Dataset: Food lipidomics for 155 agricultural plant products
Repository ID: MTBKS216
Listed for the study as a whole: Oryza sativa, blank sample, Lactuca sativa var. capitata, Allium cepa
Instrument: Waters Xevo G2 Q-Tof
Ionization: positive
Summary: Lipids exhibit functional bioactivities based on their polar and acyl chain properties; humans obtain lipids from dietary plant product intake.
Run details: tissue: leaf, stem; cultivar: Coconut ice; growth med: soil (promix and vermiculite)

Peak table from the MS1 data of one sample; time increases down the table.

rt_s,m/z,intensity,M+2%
469,788.589,8.4e2,-
469,535.435,7.9e2,-
469,714.483,7.8e2,-
469,806.724,6.9e2,-
469,932.816,3.9e2,-
469,719.461,3.3e2,-
469,836.688,3.3e2,-
469,573.491,3.2e2,-
471,770.654,1.2e3,-
471,1037.882,9.2e2,-
471,795.702,7.6e2,-
471,191.179,4.9e2,-
471,599.508,4.7e2,-
471,259.241,3.9e2,-
471,421.311,3.7e2,-
471,890.539,3.3e2,-
471,689.495,3.1e2,-
472,691.502,6.7e2,-
472,575.509,5.6e2,-
472,188.950,4.3e2,-
472,745.588,4.1e2,-
473,575.492,6.8e2,-
473,410.397,3.3e2,-
474,758.546,3.6e2,-
475,884.767,1.2e3,-
475,409.380,1.1e3,-
475,1000.851,1.0e3,-
475,893.690,6.6e2,-
475,877.728,4.8e2,-
475,908.788,4.1e2,-
475,959.623,4.1e2,-
475,1078.904,3.9e2,-
476,712.496,9.5e2,-
476,1137.931,8.9e2,-
476,688.498,8.6e2,-
476,927.782,8.2e2,-
476,183.145,5.5e2,-
476,1038.875,5.1e2,-
476,717.511,3.4e2,-
476,951.819,3.3e2,-
478,1036.873,1.4e3,-
478,910.787,1.1e3,-
478,647.671,9.9e2,-
478,917.700,8.5e2,-
478,691.508,6.6e2,-
478,782.708,4.8e2,-
478,692.528,3.6e2,-
478,950.793,3.5e2,-
478,832.723,6.6e2,-
478,970.819,5.2e2,-
478,397.382,4.8e2,-
478,925.824,4.0e2,-
479,902.727,1.2e3,-
479,832.737,1.0e3,24
479,893.525,6.4e2,-
479,952.802,6.3e2,-
479,1027.877,5.5e2,-
479,903.744,4.2e2,-
480,794.728,1.0e3,-
480,941.821,9.7e2,-
480,940.832,7.1e2,-
481,1012.852,1.1e3,40
481,886.771,8.4e2,-
481,894.533,6.3e2,-
481,716.541,5.0e2,-
482,871.567,1.1e3,-
482,167.032,3.1e2,-
482,658.605,1.3e3,-
482,754.718,9.0e2,-
482,917.688,6.0e2,-
482,167.037,3.4e2,-
482,783.748,3.3e2,-
483,780.533,4.0e2,-
483,710.469,3.5e2,-
483,820.727,1.3e3,-
483,338.346,3.4e2,-
483,535.434,3.3e2,-
484,658.621,8.6e2,-
484,1012.846,7.0e2,-
484,659.612,6.0e2,-
484,1129.329,4.6e2,-
484,809.753,3.4e2,-
484,139.123,3.4e2,-
484,782.717,1.1e3,-
484,872.573,7.4e2,-
484,688.479,4.4e2,-
484,778.542,4.1e2,-
485,925.800,1.0e3,-
485,756.549,6.6e2,-
485,1026.860,3.2e2,-
485,680.696,3.2e2,-
486,963.815,8.2e2,-
486,822.741,5.7e2,-
486,575.508,5.1e2,-
486,1078.886,3.4e2,-
486,893.539,9.2e2,-
486,147.933,7.9e2,-
486,715.514,6.6e2,-
486,783.707,6.6e2,-
486,1037.879,5.6e2,-
